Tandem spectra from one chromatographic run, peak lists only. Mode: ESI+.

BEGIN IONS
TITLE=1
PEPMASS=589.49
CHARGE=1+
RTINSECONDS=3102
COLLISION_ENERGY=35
571.51 100
497.48 28
572.57 26
491.38 14
515.48 13
477.35 12
570.86 11
498.44 9
505.46 7
337.40 5
479.48 5
553.48 4
516.45 4
311.27 4
533.52 4
519.37 4
478.42 4
492.47 3
335.21 3
463.46 3
417.38 3
473.50 3
END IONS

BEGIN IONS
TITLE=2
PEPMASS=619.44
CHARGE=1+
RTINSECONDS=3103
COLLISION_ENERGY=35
601.45 100
600.57 47
583.41 29
526.37 28
539.28 19
527.37 19
352.38 16
619.51 15
538.28 12
221.21 12
525.43 6
437.45 6
353.32 6
301.23 5
392.72 5
209.16 5
473.40 5
565.38 5
225.26 4
491.32 4
582.23 4
299.36 4
END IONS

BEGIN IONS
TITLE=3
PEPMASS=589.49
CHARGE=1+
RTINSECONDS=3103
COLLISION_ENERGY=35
572.47 100
571.49 59
498.55 27
497.44 19
516.42 14
492.39 13
491.43 12
515.44 10
478.41 10
477.45 9
506.48 8
505.42 6
480.41 6
534.44 5
479.58 4
403.13 4
554.51 4
519.32 3
END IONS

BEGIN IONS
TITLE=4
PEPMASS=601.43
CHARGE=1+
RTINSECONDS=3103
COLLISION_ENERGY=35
583.50 100
509.34 53
582.89 31
491.39 26
221.14 25
565.43 19
393.30 12
508.68 7
301.21 6
207.21 5
541.44 5
375.32 5
547.44 4
237.17 4
209.24 4
377.40 4
285.36 4
391.28 4
540.42 4
542.43 4
235.22 3
421.34 3
END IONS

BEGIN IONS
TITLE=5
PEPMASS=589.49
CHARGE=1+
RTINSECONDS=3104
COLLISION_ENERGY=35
571.47 100
572.51 31
497.50 27
477.36 12
491.43 11
515.45 10
498.50 10
505.43 9
337.39 6
479.44 6
463.32 5
311.21 5
473.32 4
492.32 4
533.49 4
516.47 4
553.64 3
519.44 3
END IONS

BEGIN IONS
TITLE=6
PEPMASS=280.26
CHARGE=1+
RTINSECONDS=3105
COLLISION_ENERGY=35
263.16 100
245.33 55
184.22 4
170.08 4
149.13 4
179.27 4
135.22 3
165.15 3
END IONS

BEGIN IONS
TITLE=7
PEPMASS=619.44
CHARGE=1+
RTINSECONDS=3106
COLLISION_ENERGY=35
601.49 100
600.55 36
583.36 28
619.49 20
527.40 20
539.43 17
526.32 16
221.17 9
353.37 9
437.41 7
525.27 7
352.30 6
312.30 5
393.44 5
325.39 5
390.71 5
582.59 4
491.37 4
301.34 4
415.01 4
538.31 4
545.32 4
END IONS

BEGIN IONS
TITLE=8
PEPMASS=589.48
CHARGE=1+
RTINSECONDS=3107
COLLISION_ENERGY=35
571.47 100
572.51 26
497.56 24
515.43 13
491.35 13
477.47 9
498.46 8
505.39 7
479.37 5
516.57 5
519.52 5
553.33 4
337.38 4
496.91 4
492.49 4
311.35 4
478.40 3
339.43 3
END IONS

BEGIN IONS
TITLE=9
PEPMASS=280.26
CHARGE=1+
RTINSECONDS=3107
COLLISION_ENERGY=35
263.19 100
245.25 52
184.22 4
179.20 4
165.19 4
149.20 3
170.22 3
END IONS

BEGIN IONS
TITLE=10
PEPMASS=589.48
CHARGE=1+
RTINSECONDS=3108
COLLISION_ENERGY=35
572.45 100
571.49 52
498.42 25
497.52 17
516.57 13
492.37 12
491.37 11
515.50 8
506.45 7
478.41 7
477.40 7
505.37 6
554.56 3
389.42 3
338.35 3
464.43 3
END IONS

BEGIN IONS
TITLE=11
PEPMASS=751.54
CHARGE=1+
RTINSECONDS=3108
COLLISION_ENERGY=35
733.22 100
589.45 79
715.45 28
697.45 13
751.78 7
453.25 6
481.38 5
407.17 5
571.58 4
587.48 3
673.51 3
END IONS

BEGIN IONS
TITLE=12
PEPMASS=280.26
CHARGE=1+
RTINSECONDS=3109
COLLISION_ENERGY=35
263.21 100
245.24 50
184.29 4
165.14 4
END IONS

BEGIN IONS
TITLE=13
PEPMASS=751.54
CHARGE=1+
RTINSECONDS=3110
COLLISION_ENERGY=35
589.44 100
733.41 84
715.36 21
732.63 15
697.47 13
571.58 6
751.54 6
405.17 5
309.18 5
407.03 5
463.11 5
453.23 4
379.19 3
515.25 3
END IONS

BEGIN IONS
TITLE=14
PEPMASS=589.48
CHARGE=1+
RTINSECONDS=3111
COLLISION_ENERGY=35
571.42 100
572.46 30
497.43 26
491.38 16
515.48 12
477.37 9
498.54 8
505.42 6
479.53 6
492.45 4
337.43 4
311.23 4
516.48 4
473.42 4
553.60 4
478.37 4
417.41 4
463.36 3
309.23 3
END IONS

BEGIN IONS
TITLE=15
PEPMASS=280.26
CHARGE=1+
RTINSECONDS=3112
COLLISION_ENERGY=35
263.23 100
245.25 50
165.17 4
184.14 4
149.18 3
END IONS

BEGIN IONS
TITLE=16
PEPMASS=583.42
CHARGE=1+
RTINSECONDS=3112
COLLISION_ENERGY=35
566.47 100
492.32 94
371.20 84
565.74 69
491.25 31
221.22 22
548.53 17
378.24 16
385.28 11
283.04 11
222.25 10
209.16 9
426.46 8
377.25 8
403.26 7
265.21 7
233.23 7
374.86 7
343.40 7
430.38 7
247.21 7
526.29 7
END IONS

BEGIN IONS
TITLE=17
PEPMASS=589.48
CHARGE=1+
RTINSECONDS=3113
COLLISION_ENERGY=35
571.50 100
572.50 30
497.46 27
491.45 13
515.41 12
505.43 9
477.36 9
498.50 8
479.43 5
492.47 4
463.25 4
337.26 4
516.52 3
533.45 3
519.42 3
478.44 3
311.47 3
570.38 3
END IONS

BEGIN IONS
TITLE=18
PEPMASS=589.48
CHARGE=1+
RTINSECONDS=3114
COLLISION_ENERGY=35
572.47 100
571.61 28
498.55 27
497.50 12
492.51 12
516.58 11
478.42 9
515.54 8
491.36 7
480.39 7
477.43 6
506.56 6
554.55 4
505.32 4
520.38 4
474.43 4
END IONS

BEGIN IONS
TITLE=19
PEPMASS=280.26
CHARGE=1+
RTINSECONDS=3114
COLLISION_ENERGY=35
263.38 100
245.32 56
262.71 10
184.25 5
165.25 5
265.17 5
149.09 4
179.13 4
170.20 3
END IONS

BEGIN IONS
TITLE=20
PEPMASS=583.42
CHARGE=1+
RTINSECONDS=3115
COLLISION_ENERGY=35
566.41 100
492.36 93
371.20 69
565.50 58
491.34 52
221.10 38
548.43 13
222.20 12
375.54 12
430.21 10
364.38 10
426.37 9
207.20 9
425.39 9
287.29 9
510.40 9
209.22 9
385.32 8
403.40 8
349.40 8
235.31 8
399.32 7
END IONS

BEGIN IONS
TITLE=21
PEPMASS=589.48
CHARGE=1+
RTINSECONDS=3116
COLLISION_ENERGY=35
571.47 100
572.52 26
497.52 23
491.41 13
515.49 12
498.46 10
477.45 9
479.41 6
505.59 5
337.41 4
335.33 4
417.44 3
533.42 3
553.42 3
516.62 3
233.21 3
492.54 3
END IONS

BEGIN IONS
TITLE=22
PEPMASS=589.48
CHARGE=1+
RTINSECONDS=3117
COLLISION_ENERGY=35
572.48 100
571.46 64
498.48 26
497.46 20
516.44 12
492.43 12
491.45 12
506.39 9
477.44 9
515.42 9
478.39 8
505.33 7
479.47 5
480.44 5
533.45 5
554.55 4
463.38 4
519.32 3
337.35 3
520.44 3
END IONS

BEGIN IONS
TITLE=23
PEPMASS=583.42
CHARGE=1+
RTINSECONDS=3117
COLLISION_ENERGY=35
492.39 100
566.42 94
371.14 38
565.56 33
221.18 31
491.43 29
548.41 15
222.27 10
426.44 10
247.16 8
425.32 8
235.14 8
365.41 8
209.27 7
398.98 7
403.32 7
207.15 7
364.43 7
385.48 6
490.72 6
375.43 6
377.30 6
END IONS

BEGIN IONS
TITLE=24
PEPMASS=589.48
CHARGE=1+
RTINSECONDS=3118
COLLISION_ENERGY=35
571.46 100
572.45 27
497.45 24
491.39 13
515.51 11
477.38 10
498.39 8
505.40 7
335.35 4
516.44 4
553.36 4
519.56 3
492.42 3
479.55 3
337.40 3
311.28 3
478.63 3
309.33 3
END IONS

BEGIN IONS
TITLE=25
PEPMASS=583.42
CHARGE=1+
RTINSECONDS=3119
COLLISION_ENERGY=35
491.37 100
565.29 87
221.07 24
547.39 13
425.41 12
375.34 10
377.25 8
509.34 8
385.37 7
209.25 6
283.22 6
235.08 6
403.21 5
364.34 5
233.17 5
477.32 5
207.21 5
261.31 5
349.30 4
357.31 4
247.25 4
359.33 4
END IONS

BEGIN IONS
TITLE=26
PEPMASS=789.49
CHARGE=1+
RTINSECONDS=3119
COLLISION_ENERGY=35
771.37 100
509.25 85
732.62 58
770.41 57
647.47 31
676.40 25
711.56 25
648.52 21
756.47 21
757.47 19
714.64 18
545.50 18
677.48 16
699.35 16
575.10 12
655.64 11
712.65 11
772.06 10
520.35 9
536.95 9
435.35 9
642.88 9
END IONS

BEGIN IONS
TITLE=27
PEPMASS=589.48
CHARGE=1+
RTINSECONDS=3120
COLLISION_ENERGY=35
571.45 100
572.45 26
497.48 24
491.37 13
515.48 11
477.39 10
498.51 8
505.42 8
492.46 5
479.40 5
553.43 4
337.40 4
339.40 4
533.49 4
335.22 4
311.27 4
516.58 4
496.87 3
487.43 3
END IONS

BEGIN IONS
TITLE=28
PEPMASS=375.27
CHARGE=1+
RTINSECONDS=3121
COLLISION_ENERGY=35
187.16 100
357.26 69
253.15 65
223.20 54
145.14 49
347.31 47
121.05 43
265.22 39
157.11 38
209.15 36
283.11 33
279.25 33
171.20 33
175.17 32
173.26 30
319.28 29
161.23 28
159.05 27
185.07 26
225.19 26
235.26 25
266.23 24
END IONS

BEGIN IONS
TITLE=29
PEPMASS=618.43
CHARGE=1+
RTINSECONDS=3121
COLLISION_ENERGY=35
525.36 100
600.41 84
526.40 84
538.37 72
599.41 61
352.31 42
221.23 23
472.29 20
582.52 19
581.45 15
225.18 9
299.30 9
325.27 9
365.24 8
287.26 8
207.22 8
564.44 7
431.33 6
391.26 6
223.15 6
378.23 6
209.10 6
END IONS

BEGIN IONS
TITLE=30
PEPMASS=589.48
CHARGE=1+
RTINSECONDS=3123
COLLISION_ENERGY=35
571.39 100
572.57 28
497.49 24
491.45 12
477.43 11
515.40 11
505.36 9
498.58 8
479.40 6
339.36 4
516.45 4
311.32 4
463.38 4
533.46 4
492.49 3
335.41 3
END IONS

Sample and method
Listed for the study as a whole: Physcomitrium patens, blank sample
Instrument: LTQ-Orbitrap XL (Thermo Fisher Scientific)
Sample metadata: strain: Gransden; organism: Physcomitrium patens; treatment: 15N treatment; tissue: gametophore
Title: Physcomitrella patens metabolite analysis using stable isotopes
